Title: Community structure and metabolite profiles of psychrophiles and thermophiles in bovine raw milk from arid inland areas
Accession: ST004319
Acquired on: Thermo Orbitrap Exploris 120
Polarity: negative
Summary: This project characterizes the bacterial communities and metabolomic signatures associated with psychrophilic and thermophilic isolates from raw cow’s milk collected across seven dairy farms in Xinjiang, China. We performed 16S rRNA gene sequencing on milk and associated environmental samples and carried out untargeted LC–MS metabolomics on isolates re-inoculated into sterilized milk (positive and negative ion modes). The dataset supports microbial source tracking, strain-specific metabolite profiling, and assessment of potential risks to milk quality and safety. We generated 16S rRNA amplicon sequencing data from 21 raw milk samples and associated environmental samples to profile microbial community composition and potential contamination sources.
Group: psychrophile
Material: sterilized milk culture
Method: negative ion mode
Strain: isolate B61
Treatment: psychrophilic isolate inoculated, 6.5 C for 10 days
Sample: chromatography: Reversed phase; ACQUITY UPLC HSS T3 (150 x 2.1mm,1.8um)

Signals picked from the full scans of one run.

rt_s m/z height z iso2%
36 425.0705 1.3e4 - -
36 255.8806 4.0e4 - -
36 214.9494 2.1e4 - -
36 129.0559 1.5e5 - -
36 112.9858 8.2e4 - -
36 275.8885 2.4e4 - -
36 116.9339 1.5e4 - -
37 197.9580 1.4e4 - -
37 304.9143 2.0e4 - -
37 182.9933 1.4e4 - -
38 337.8985 1.5e4 - -
38 471.8916 1.3e4 - -
38 117.9288 2.0e5 - -
38 474.8908 2.1e4 - -
38 492.9016 1.5e4 - -
39 337.7966 1.2e5 - -
39 334.7974 9.5e4 1 -
39 274.8899 4.1e4 - -
39 390.9145 3.2e4 - -
39 454.8350 2.0e4 - -
39 490.9014 1.6e4 - -
39 186.9297 1.4e4 - -
39 489.9019 1.4e4 - -
39 398.8051 2.0e5 1 37
39 340.7960 1.7e5 1 41
39 316.8904 1.4e5 1 -
39 338.7951 1.3e5 - -
39 339.7963 9.2e4 - -
39 217.8540 8.9e4 - -
39 372.8084 7.6e4 - -
39 300.9660 7.2e4 - -
39 356.0192 4.3e4 - -
39 394.9120 4.2e4 - -
39 218.8525 2.4e4 - -
39 320.9900 2.3e4 - -
39 199.8511 1.9e4 - -
39 160.0252 1.8e4 - -
39 393.8713 1.4e4 - -
39 270.9256 1.5e5 - -
39 396.8043 1.2e5 - -
